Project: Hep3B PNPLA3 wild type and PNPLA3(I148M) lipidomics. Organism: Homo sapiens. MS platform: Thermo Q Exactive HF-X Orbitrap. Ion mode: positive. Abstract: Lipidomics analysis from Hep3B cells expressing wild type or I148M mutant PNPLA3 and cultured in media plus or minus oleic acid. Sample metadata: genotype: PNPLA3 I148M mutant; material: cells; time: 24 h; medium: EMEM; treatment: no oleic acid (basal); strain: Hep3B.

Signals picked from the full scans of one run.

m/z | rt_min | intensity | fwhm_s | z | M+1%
676.6603 | 18.09 | 1.6e6 | 5 | 1 | 48
698.6425 | 18.09 | 1.1e6 | 5 | 1 | 51
995.9115 | 18.11 | 1.4e6 | 7 | 1 | 67
1362.9440 | 18.16 | 1.2e6 | 11 | 1 | 87
914.7232 | 18.16 | 1.0e6 | 6 | 1 | 50
622.6498 | 18.17 | 1.7e6 | 6 | 1 | 46
940.7385 | 18.17 | 6.6e5 | 7 | 1 | 77
674.6451 | 18.17 | 5.7e5 | 6 | 1 | 51
795.6285 | 18.19 | 7.2e6 | 6 | 1 | 61
839.6637 | 18.19 | 4.6e6 | 6 | 1 | 59
817.6103 | 18.19 | 4.4e6 | 6 | 1 | 56
652.6602 | 18.19 | 2.4e6 | 6 | 1 | 43
711.5687 | 18.19 | 2.1e6 | 7 | 1 | 56
833.5841 | 18.19 | 1.2e6 | 6 | 1 | 50
370.3548 | 18.19 | 9.4e5 | 9 | - | -
868.6792 | 18.19 | 8.3e5 | 5 | - | -
880.6751 | 18.19 | 8.0e5 | 6 | 1 | 55
854.6996 | 18.19 | 7.5e5 | 30 | 1 | 60
671.5758 | 18.19 | 7.5e5 | 6 | 1 | 44
706.6140 | 18.19 | 6.8e5 | 6 | - | -
733.6242 | 18.19 | 6.3e5 | 9 | 1 | 52
1388.9599 | 18.21 | 6.2e6 | 9 | 1 | 84
1438.9747 | 18.21 | 1.3e6 | 9 | 1 | 91
1371.9323 | 18.21 | 1.3e6 | 8 | 1 | 67
1393.9129 | 18.21 | 7.6e5 | 8 | 1 | 84
1277.3549 | 18.24 | 9.2e5 | 5 | 1 | 100
1276.3538 | 18.24 | 6.6e5 | 5 | - | -
838.6916 | 18.25 | 1.7e6 | 8 | 1 | 52
864.7640 | 18.25 | 1.4e6 | 7 | 1 | 60
843.6479 | 18.25 | 5.7e5 | 5 | - | -
762.6602 | 18.28 | 1.3e6 | 6 | 1 | 47
838.7490 | 18.28 | 1.0e6 | 6 | 1 | 58
788.6759 | 18.30 | 1.9e6 | 9 | 1 | 63
573.4876 | 18.30 | 8.0e5 | 16 | - | -
938.7813 | 18.30 | 6.9e5 | 6 | 1 | 80
914.7813 | 18.30 | 6.8e5 | 10 | - | -
793.6325 | 18.30 | 6.5e5 | 8 | 1 | 47
1397.9486 | 18.31 | 2.2e6 | 8 | 1 | 87
1419.9271 | 18.31 | 1.4e6 | 9 | 1 | 80
912.7645 | 18.31 | 7.1e5 | 6 | 1 | 68
664.6609 | 18.33 | 4.8e6 | 5 | - | -
646.6499 | 18.33 | 3.3e6 | 5 | 1 | 49
1464.9906 | 18.33 | 2.2e6 | 10 | 1 | 99
708.6976 | 18.33 | 6.9e5 | 5 | - | -
845.7252 | 18.33 | 6.7e5 | 6 | - | -
841.7657 | 18.33 | 6.0e5 | 5 | - | -
467.4095 | 18.34 | 7.7e5 | 8 | 1 | 31
712.6449 | 18.36 | 6.7e6 | 7 | 1 | 51
743.6154 | 18.36 | 3.1e6 | 9 | 1 | 53
696.6503 | 18.36 | 2.1e6 | 5 | 1 | 58
759.5921 | 18.36 | 9.6e5 | 9 | - | -
493.4249 | 18.36 | 9.2e5 | 8 | 1 | 45
727.6194 | 18.36 | 7.0e5 | 6 | 1 | 67
423.3831 | 18.36 | 5.6e5 | 5 | - | -
652.6601 | 18.37 | 2.3e6 | 5 | 1 | 50
717.6021 | 18.37 | 1.8e6 | 7 | 1 | 51
722.6658 | 18.37 | 1.6e6 | 7 | 1 | 55
495.4411 | 18.37 | 7.2e5 | 5 | 1 | 37
766.6820 | 18.39 | 2.4e6 | 20 | 1 | 23
890.7229 | 18.39 | 1.2e6 | 8 | 1 | 77
826.6937 | 18.39 | 7.3e5 | 5 | 1 | 54
866.7791 | 18.40 | 1.5e6 | 6 | 1 | 74
871.7364 | 18.40 | 9.5e5 | 14 | - | -
890.7788 | 18.40 | 6.1e5 | 11 | - | -
940.7388 | 18.42 | 4.1e6 | 5 | 1 | 70
1445.9421 | 18.42 | 1.4e6 | 9 | 1 | 82
687.5709 | 18.42 | 1.3e6 | 6 | 1 | 56
945.6941 | 18.42 | 9.0e5 | 5 | 1 | 56
893.7929 | 18.42 | 7.3e5 | 15 | 1 | 49
1423.9638 | 18.43 | 2.2e6 | 10 | 1 | 90
916.7387 | 18.43 | 1.2e6 | 7 | - | -
864.7067 | 18.43 | 1.2e6 | 9 | - | -
840.7637 | 18.43 | 1.1e6 | 5 | 1 | 65
1032.8203 | 18.43 | 1.1e6 | 10 | 1 | 64
549.4874 | 18.43 | 8.9e5 | 7 | 1 | 34
662.6817 | 18.43 | 6.4e5 | 5 | - | -
369.3514 | 18.45 | 3.0e6 | 9 | - | -
966.7543 | 18.46 | 2.3e6 | 7 | 1 | 79
1058.8357 | 18.46 | 1.6e6 | 8 | 1 | 72
898.7246 | 18.46 | 1.5e6 | 22 | 1 | 58
805.6864 | 18.46 | 1.2e6 | 22 | - | -
838.7490 | 18.46 | 7.0e5 | 12 | - | -
605.5504 | 18.46 | 6.4e5 | 8 | 1 | 42
1402.9751 | 18.48 | 2.3e6 | 9 | 1 | 81
1491.0062 | 18.48 | 1.6e6 | 16 | 1 | 107
520.5088 | 18.48 | 6.4e5 | 6 | - | -
865.7102 | 18.49 | 1.1e6 | 11 | - | -
840.7073 | 18.51 | 7.4e6 | 7 | 1 | 72
518.4931 | 18.51 | 7.4e5 | 4 | - | -
776.7476 | 18.51 | 6.3e5 | 6 | 1 | 68
696.6501 | 18.51 | 6.2e5 | 5 | - | -
887.6889 | 18.52 | 2.0e6 | 5 | 1 | 69
903.6619 | 18.52 | 1.6e6 | 6 | 1 | 76
819.6467 | 18.52 | 1.6e6 | 6 | 1 | 44
830.6975 | 18.52 | 1.5e6 | 27 | 1 | 52
909.7438 | 18.52 | 1.0e6 | 5 | 1 | 80
1471.9570 | 18.52 | 8.1e5 | 9 | 1 | 79
670.6338 | 18.52 | 6.4e5 | 10 | 1 | 38
835.6206 | 18.52 | 6.3e5 | 7 | 1 | 56
888.7639 | 18.54 | 7.0e5 | 7 | 1 | 78
984.8107 | 18.54 | 5.8e5 | 6 | 1 | 45
804.6825 | 18.55 | 2.5e6 | 22 | - | -
383.3305 | 18.55 | 1.5e6 | 5 | - | -
1450.9818 | 18.55 | 1.3e6 | 7 | - | -
1351.3740 | 18.55 | 7.4e5 | 4 | 1 | 129
1428.9901 | 18.57 | 2.6e6 | 9 | 1 | 89
367.3357 | 18.57 | 6.4e5 | 12 | - | -
769.6313 | 18.60 | 3.7e6 | 9 | 1 | 51
743.6142 | 18.60 | 2.4e6 | 6 | - | -
1364.9593 | 18.60 | 1.3e6 | 13 | 1 | 83
658.6470 | 18.60 | 1.2e6 | 5 | 1 | 48
785.6065 | 18.60 | 1.2e6 | 8 | - | -
549.4873 | 18.60 | 9.5e5 | 7 | 1 | 40
680.7035 | 18.60 | 9.1e5 | 4 | 1 | 47
759.5907 | 18.60 | 6.9e5 | 4 | - | -
523.4717 | 18.60 | 5.7e5 | 5 | - | -
874.7162 | 18.61 | 7.9e5 | 33 | - | -
1395.9292 | 18.61 | 7.8e5 | 10 | - | -
840.7628 | 18.61 | 6.2e5 | 5 | 1 | 58
802.6930 | 18.64 | 7.8e5 | 23 | 1 | 48
916.7388 | 18.66 | 4.7e6 | 5 | 1 | 67
1373.9481 | 18.66 | 1.6e6 | 11 | 1 | 76
921.6944 | 18.66 | 1.2e6 | 4 | - | -
1396.9329 | 18.66 | 6.5e5 | 10 | - | -
678.6756 | 18.67 | 5.8e6 | 8 | 1 | 53
660.6649 | 18.67 | 4.7e6 | 8 | 1 | 46
872.7110 | 18.67 | 3.9e6 | 35 | 1 | 57
700.6581 | 18.67 | 2.6e6 | 6 | 1 | 49
947.7095 | 18.67 | 9.9e5 | 6 | 1 | 65
722.7130 | 18.67 | 9.6e5 | 6 | 1 | 52
1517.0215 | 18.67 | 8.6e5 | 9 | 1 | 95
942.7545 | 18.69 | 5.1e6 | 6 | 1 | 71
846.6957 | 18.69 | 4.1e6 | 26 | 1 | 50
1455.0062 | 18.69 | 1.7e6 | 10 | 1 | 86
890.7232 | 18.69 | 9.7e5 | 6 | 1 | 63
864.7637 | 18.69 | 9.0e5 | 9 | - | -
547.4719 | 18.69 | 8.1e5 | 19 | - | -
788.8947 | 18.69 | 6.4e5 | 4 | - | -
1421.9415 | 18.70 | 2.0e6 | 10 | 1 | 97
1399.9638 | 18.72 | 4.3e6 | 9 | 1 | 92
941.8034 | 18.72 | 1.2e6 | 19 | 1 | 69
369.3513 | 18.73 | 4.1e6 | 9 | 1 | 34
795.6469 | 18.73 | 2.5e6 | 19 | 1 | 59
757.6306 | 18.73 | 1.3e6 | 9 | 1 | 58
295.2266 | 18.73 | 9.3e5 | 9 | - | -
811.6215 | 18.73 | 8.1e5 | 19 | 1 | 54
685.5540 | 18.73 | 7.5e5 | 8 | 1 | 40
662.6728 | 18.73 | 7.4e5 | 9 | - | -
731.6148 | 18.73 | 6.9e5 | 6 | - | -
940.7959 | 18.73 | 6.1e5 | 9 | - | -
784.6494 | 18.73 | 5.9e5 | 20 | - | -
726.6599 | 18.74 | 2.6e6 | 6 | 1 | 49
887.6516 | 18.74 | 2.6e6 | 7 | 1 | 64
663.5707 | 18.74 | 1.7e6 | 7 | 1 | 51
968.8235 | 18.74 | 1.2e6 | 23 | 1 | 46
277.2160 | 18.74 | 9.9e5 | 7 | - | -
845.6624 | 18.76 | 7.1e6 | 5 | 1 | 41
778.6915 | 18.76 | 6.1e6 | 19 | 1 | 55
752.6759 | 18.76 | 5.9e6 | 8 | 1 | 53
861.6367 | 18.76 | 2.5e6 | 4 | 1 | 56
896.7365 | 18.76 | 1.1e6 | 6 | - | -
521.4561 | 18.76 | 8.6e5 | 8 | 1 | 42
495.4407 | 18.76 | 7.7e5 | 7 | 1 | 35
922.7263 | 18.76 | 6.5e5 | 21 | - | -
954.7537 | 18.77 | 6.7e5 | 4 | 1 | 62
383.3305 | 18.79 | 7.2e6 | 5 | 1 | 26
1425.9789 | 18.79 | 5.5e6 | 9 | 1 | 82
1493.0212 | 18.79 | 3.6e6 | 10 | 1 | 93
897.6940 | 18.79 | 3.3e6 | 12 | 1 | 52
1447.9565 | 18.79 | 2.5e6 | 9 | 1 | 91
967.8193 | 18.79 | 1.9e6 | 20 | - | -
573.4875 | 18.79 | 1.4e6 | 12 | 1 | 35
601.5186 | 18.79 | 1.2e6 | 16 | - | -
913.6678 | 18.79 | 1.0e6 | 12 | 1 | 66
776.7486 | 18.80 | 8.7e5 | 9 | 1 | 70
764.7450 | 18.80 | 6.2e5 | 4 | 1 | 60
790.7617 | 18.82 | 7.9e5 | 5 | 1 | 52
750.7333 | 18.82 | 6.1e5 | 5 | - | -
894.8083 | 18.83 | 1.2e6 | 6 | 1 | 81
1426.3889 | 18.83 | 7.8e5 | 5 | 1 | 50
892.7929 | 18.85 | 1.3e6 | 5 | 1 | 67
577.5185 | 18.85 | 1.1e6 | 10 | 1 | 42
1404.9900 | 18.86 | 1.8e6 | 11 | 1 | 84
868.7940 | 18.86 | 1.2e6 | 5 | 1 | 46
551.5032 | 18.86 | 7.5e5 | 11 | 1 | 33
858.6928 | 18.86 | 7.1e5 | 8 | 1 | 59
840.7635 | 18.86 | 6.2e5 | 5 | - | -
968.7698 | 18.88 | 5.4e6 | 5 | 1 | 96
854.7233 | 18.88 | 2.4e6 | 11 | - | -
866.7789 | 18.88 | 1.6e6 | 5 | 1 | 66
828.7086 | 18.88 | 1.3e6 | 6 | - | -
995.7850 | 18.88 | 1.0e6 | 8 | 1 | 58
973.7257 | 18.88 | 8.2e5 | 5 | 1 | 74
947.7097 | 18.89 | 2.9e6 | 4 | 1 | 64
1451.9945 | 18.89 | 2.7e6 | 9 | 1 | 90
1473.9705 | 18.89 | 1.4e6 | 9 | 1 | 96
923.7103 | 18.89 | 1.4e6 | 10 | 1 | 62
963.6840 | 18.89 | 1.1e6 | 4 | 1 | 70
599.5033 | 18.89 | 7.4e5 | 14 | - | -
994.7853 | 18.89 | 6.8e5 | 10 | - | -
804.7102 | 18.91 | 3.6e6 | 27 | 1 | 66
809.6622 | 18.91 | 8.7e5 | 16 | 1 | 50
855.7263 | 18.92 | 1.5e6 | 10 | - | -
912.7649 | 18.92 | 5.7e5 | 4 | - | -
783.6456 | 18.94 | 1.1e6 | 19 | - | -
1431.0057 | 18.95 | 4.5e6 | 10 | 1 | 78
1413.9807 | 18.95 | 6.1e5 | 11 | - | -
863.6509 | 18.97 | 1.4e6 | 8 | 1 | 62
907.7276 | 18.97 | 5.9e5 | 13 | - | -
821.6628 | 18.98 | 5.0e6 | 5 | 1 | 55
847.6763 | 18.98 | 4.4e6 | 6 | 1 | 58
837.6367 | 18.98 | 1.6e6 | 5 | 1 | 58
898.7567 | 18.98 | 7.3e5 | 5 | 1 | 63
896.7107 | 18.98 | 7.2e5 | 5 | - | -
873.6919 | 19.00 | 3.9e6 | 5 | 1 | 63
889.6680 | 19.00 | 1.6e6 | 5 | 1 | 54
868.7898 | 19.00 | 8.7e5 | 5 | - | -
930.7549 | 19.00 | 6.2e5 | 5 | 1 | 68
790.6916 | 19.01 | 7.4e6 | 6 | 1 | 57
795.6469 | 19.01 | 1.3e6 | 7 | - | -
956.7690 | 19.01 | 7.3e5 | 11 | 1 | 92
1495.0373 | 19.03 | 3.7e6 | 9 | 1 | 96
800.6859 | 19.03 | 7.1e5 | 39 | - | -
1457.0206 | 19.04 | 3.4e6 | 11 | 1 | 103
367.3355 | 19.04 | 9.2e5 | 9 | - | -
1366.9754 | 19.04 | 8.5e5 | 9 | 1 | 77
813.6367 | 19.06 | 5.3e6 | 13 | 1 | 55
848.7333 | 19.06 | 3.9e6 | 12 | 1 | 64
1392.9891 | 19.06 | 3.2e6 | 12 | 1 | 94
1546.3177 | 19.06 | 2.0e6 | 7 | 1 | 101
682.6142 | 19.06 | 1.1e6 | 6 | - | -
878.8167 | 19.06 | 7.4e5 | 8 | - | -
205.0746 | 19.06 | 6.8e5 | 13 | - | -
297.2420 | 19.06 | 6.8e5 | 6 | - | -
1563.3001 | 19.06 | 6.8e5 | 4 | - | -
904.8296 | 19.06 | 6.6e5 | 4 | - | -
760.5250 | 19.06 | 6.1e5 | 8 | - | -
880.7342 | 19.07 | 7.5e6 | 4 | 1 | 62
493.4247 | 19.07 | 7.0e6 | 7 | 1 | 36
787.6214 | 19.07 | 6.8e6 | 9 | 1 | 49
547.4717 | 19.07 | 6.4e6 | 10 | 1 | 39
822.7162 | 19.07 | 5.7e6 | 7 | 1 | 48
1515.3494 | 19.07 | 3.6e6 | 5 | 1 | 104
1541.3651 | 19.07 | 2.7e6 | 7 | 1 | 139
761.6074 | 19.07 | 2.0e6 | 5 | - | -
1567.3818 | 19.07 | 1.7e6 | 8 | 1 | 140
808.7394 | 19.07 | 1.6e6 | 8 | 1 | 63
762.6068 | 19.07 | 1.6e6 | 6 | 1 | 33
1494.2922 | 19.07 | 1.5e6 | 4 | 1 | 102
1572.3374 | 19.07 | 1.1e6 | 9 | 1 | 112
918.8049 | 19.07 | 6.0e5 | 9 | - | -
745.6259 | 19.09 | 7.4e6 | 5 | 1 | 45
549.4874 | 19.09 | 6.9e6 | 8 | 1 | 40
854.7223 | 19.09 | 5.5e6 | 4 | 1 | 53
467.4091 | 19.09 | 4.6e6 | 7 | 1 | 32
1489.3340 | 19.09 | 2.3e6 | 5 | 1 | 99
796.7016 | 19.09 | 2.2e6 | 5 | 1 | 56
1520.3048 | 19.09 | 2.0e6 | 6 | 1 | 115
214.4396 | 19.09 | 1.2e6 | 8 | - | -
719.6490 | 19.09 | 1.2e6 | 90 | - | -
1593.3950 | 19.09 | 8.2e5 | 11 | - | -
994.7848 | 19.10 | 6.2e6 | 5 | 1 | 81
523.4725 | 19.10 | 5.1e6 | 6 | 1 | 48
520.5084 | 19.10 | 4.6e6 | 5 | 1 | 34
802.7643 | 19.10 | 1.7e6 | 8 | 1 | 46
776.7485 | 19.10 | 1.2e6 | 5 | - | -
750.6958 | 19.10 | 9.6e5 | 6 | - | -
724.6818 | 19.10 | 7.1e5 | 5 | - | -
1500.4094 | 19.10 | 6.4e5 | 4 | - | -
986.8830 | 19.10 | 6.3e5 | 118 | - | -
906.7540 | 19.12 | 4.1e6 | 9 | 1 | 70
1401.9791 | 19.12 | 2.3e6 | 11 | 1 | 82
973.7251 | 19.12 | 2.0e6 | 4 | 1 | 68
778.7625 | 19.12 | 1.7e6 | 4 | 1 | 55
1423.9594 | 19.12 | 1.2e6 | 12 | - | -
770.7042 | 19.12 | 8.8e5 | 9 | - | -
339.2890 | 19.12 | 6.8e5 | 11 | - | -
879.8183 | 19.12 | 6.0e5 | 6 | - | -
804.7776 | 19.13 | 2.0e6 | 5 | 1 | 64
1012.8384 | 19.13 | 7.3e5 | 4 | - | -
1375.9645 | 19.13 | 6.3e5 | 12 | - | -
945.7724 | 19.15 | 5.8e6 | 11 | - | -
1594.4001 | 19.15 | 7.8e5 | 15 | - | -
786.2242 | 19.15 | 6.1e5 | 9 | - | -
839.6522 | 19.16 | 2.7e6 | 20 | 1 | 53
831.7268 | 19.16 | 2.0e6 | 15 | - | -
874.7494 | 19.16 | 1.7e6 | 22 | 1 | 55
384.3254 | 19.16 | 1.1e6 | 44 | - | -
1424.9637 | 19.16 | 8.9e5 | 12 | - | -
1483.0367 | 19.16 | 6.8e5 | 8 | - | -
546.5242 | 19.16 | 6.3e5 | 4 | - | -
790.5877 | 19.16 | 6.2e5 | 22 | - | -
1427.9944 | 19.18 | 5.8e6 | 10 | 1 | 87
892.7386 | 19.18 | 3.9e6 | 5 | 1 | 59
1449.9717 | 19.18 | 2.4e6 | 11 | 1 | 89
518.4929 | 19.18 | 1.8e6 | 5 | - | -
573.4874 | 19.19 | 1.7e6 | 12 | - | -
520.4441 | 19.19 | 8.2e5 | 15 | - | -
688.6294 | 19.19 | 7.0e5 | 17 | - | -
847.6772 | 19.20 | 6.0e6 | 5 | 1 | 70
889.6672 | 19.20 | 2.9e6 | 6 | 1 | 62
601.5184 | 19.20 | 2.2e6 | 12 | - | -
863.6506 | 19.20 | 1.7e6 | 4 | 1 | 61
932.7699 | 19.20 | 1.5e6 | 13 | 1 | 82
898.7544 | 19.20 | 1.2e6 | 6 | 1 | 48
865.6606 | 19.20 | 1.1e6 | 4 | 1 | 54
1670.4275 | 19.20 | 7.3e5 | 4 | - | -
597.4869 | 19.20 | 6.1e5 | 6 | - | -
924.7647 | 19.22 | 1.8e6 | 8 | - | -
730.6607 | 19.22 | 1.3e6 | 30 | - | -
883.7583 | 19.22 | 1.0e6 | 5 | - | -
1477.9998 | 19.22 | 9.9e5 | 12 | 1 | 46
1619.4067 | 19.22 | 5.7e5 | 9 | 1 | 106
688.5200 | 19.23 | 7.9e5 | 29 | - | -
718.6460 | 19.25 | 2.2e6 | 229 | - | -
1001.9037 | 19.25 | 6.0e5 | 24 | - | -
754.6915 | 19.26 | 5.7e6 | 5 | 1 | 48
1454.0097 | 19.26 | 4.6e6 | 8 | 1 | 85
577.5185 | 19.26 | 3.0e6 | 5 | 1 | 57
519.4404 | 19.26 | 2.0e6 | 12 | - | -
1475.9868 | 19.26 | 1.7e6 | 11 | 1 | 97
724.6811 | 19.26 | 1.3e6 | 5 | - | -
698.6657 | 19.26 | 1.2e6 | 5 | - | -
761.5872 | 19.26 | 1.1e6 | 15 | - | -
313.2735 | 19.26 | 7.3e5 | 26 | - | -
936.7427 | 19.28 | 4.2e6 | 5 | 1 | 71
684.6113 | 19.28 | 2.4e6 | 128 | - | -
535.3779 | 19.28 | 2.1e6 | 5 | 1 | 42
603.4404 | 19.28 | 1.8e6 | 5 | 1 | 42
577.4251 | 19.28 | 1.4e6 | 5 | - | -
602.5219 | 19.28 | 1.2e6 | 12 | - | -
523.3781 | 19.28 | 9.9e5 | 4 | - | -
455.3153 | 19.28 | 9.5e5 | 5 | - | -
726.6909 | 19.28 | 8.6e5 | 27 | - | -
664.6956 | 19.28 | 6.7e5 | 6 | - | -
546.2848 | 19.28 | 6.2e5 | 45 | - | -
796.7213 | 19.28 | 5.9e5 | 11 | - | -
901.6468 | 19.30 | 3.7e6 | 5 | 1 | 69
551.5032 | 19.30 | 3.0e6 | 5 | 1 | 51
467.3152 | 19.30 | 1.9e6 | 5 | - | -
781.6130 | 19.30 | 1.8e6 | 5 | 1 | 59
671.5031 | 19.30 | 1.7e6 | 5 | - | -
1250.1368 | 19.30 | 1.5e6 | 5 | 1 | 87
713.5499 | 19.30 | 1.5e6 | 5 | 1 | 69
645.4879 | 19.30 | 1.5e6 | 5 | 1 | 43
509.3626 | 19.30 | 1.4e6 | 5 | - | -
399.2520 | 19.30 | 1.3e6 | 5 | - | -
659.5052 | 19.30 | 1.3e6 | 5 | - | -
727.5659 | 19.30 | 1.2e6 | 5 | - | -
1743.3978 | 19.30 | 1.2e6 | 4 | 1 | 111
739.5674 | 19.30 | 1.1e6 | 6 | 1 | 70
1268.1653 | 19.30 | 1.0e6 | 5 | - | -
1655.3901 | 19.30 | 9.7e5 | 5 | 1 | 131
1435.0265 | 19.30 | 9.3e5 | 13 | - | -
1407.0025 | 19.30 | 8.4e5 | 11 | 1 | 68
591.4402 | 19.30 | 8.4e5 | 5 | - | -
338.3414 | 19.30 | 7.9e5 | 105 | - | -
237.1119 | 19.30 | 7.6e5 | 5 | - | -
441.2993 | 19.30 | 7.3e5 | 7 | - | -
613.5692 | 19.30 | 7.1e5 | 4 | - | -
1681.4047 | 19.30 | 6.2e5 | 4 | 1 | 151
373.2369 | 19.30 | 6.1e5 | 5 | - | -
830.7244 | 19.31 | 3.6e6 | 7 | - | -
974.7993 | 19.31 | 7.5e5 | 7 | - | -
1629.3752 | 19.31 | 6.7e5 | 5 | - | -
856.7388 | 19.32 | 6.3e6 | 12 | 1 | 59
996.8007 | 19.32 | 6.0e6 | 8 | 1 | 91
949.7253 | 19.32 | 4.2e6 | 4 | 1 | 67
965.6989 | 19.32 | 1.7e6 | 4 | 1 | 64
1000.8000 | 19.32 | 9.6e5 | 5 | - | -
391.2837 | 19.32 | 7.4e5 | 23 | - | -
861.6948 | 19.32 | 6.3e5 | 6 | - | -
975.7407 | 19.34 | 2.1e6 | 7 | 1 | 59
958.7852 | 19.34 | 1.0e6 | 18 | 1 | 86
599.5030 | 19.34 | 9.5e5 | 11 | - | -
537.4432 | 19.34 | 5.8e5 | 4 | - | -
1433.0214 | 19.35 | 2.4e6 | 13 | 1 | 79
246.1012 | 19.35 | 1.2e6 | 306 | - | -
1022.8160 | 19.35 | 1.2e6 | 13 | 1 | 86
900.7637 | 19.35 | 1.2e6 | 9 | 1 | 59
991.7141 | 19.35 | 9.7e5 | 5 | 1 | 66
545.4562 | 19.35 | 9.4e5 | 12 | - | -
1565.4124 | 19.35 | 6.9e5 | 4 | 1 | 111
1222.1059 | 19.35 | 6.2e5 | 4 | - | -
811.6779 | 19.37 | 5.0e6 | 15 | 1 | 58
561.4869 | 19.37 | 2.1e6 | 6 | 1 | 36
828.6553 | 19.37 | 1.0e6 | 12 | - | -
790.6912 | 19.37 | 7.9e5 | 4 | - | -
1000.9012 | 19.37 | 7.9e5 | 29 | - | -
535.4718 | 19.38 | 2.8e6 | 7 | 1 | 44
1497.0515 | 19.38 | 2.2e6 | 12 | 1 | 87
836.7318 | 19.38 | 1.7e6 | 7 | 1 | 55
801.6368 | 19.38 | 1.5e6 | 7 | 1 | 53
862.7495 | 19.38 | 1.4e6 | 9 | - | -
509.4562 | 19.38 | 1.2e6 | 6 | 1 | 43
1607.4122 | 19.38 | 7.2e5 | 6 | - | -
785.6626 | 19.40 | 5.2e6 | 8 | 1 | 50
950.7792 | 19.40 | 3.9e6 | 8 | 1 | 86
1459.0370 | 19.40 | 3.1e6 | 10 | 1 | 78
495.4403 | 19.40 | 1.9e6 | 5 | - | -
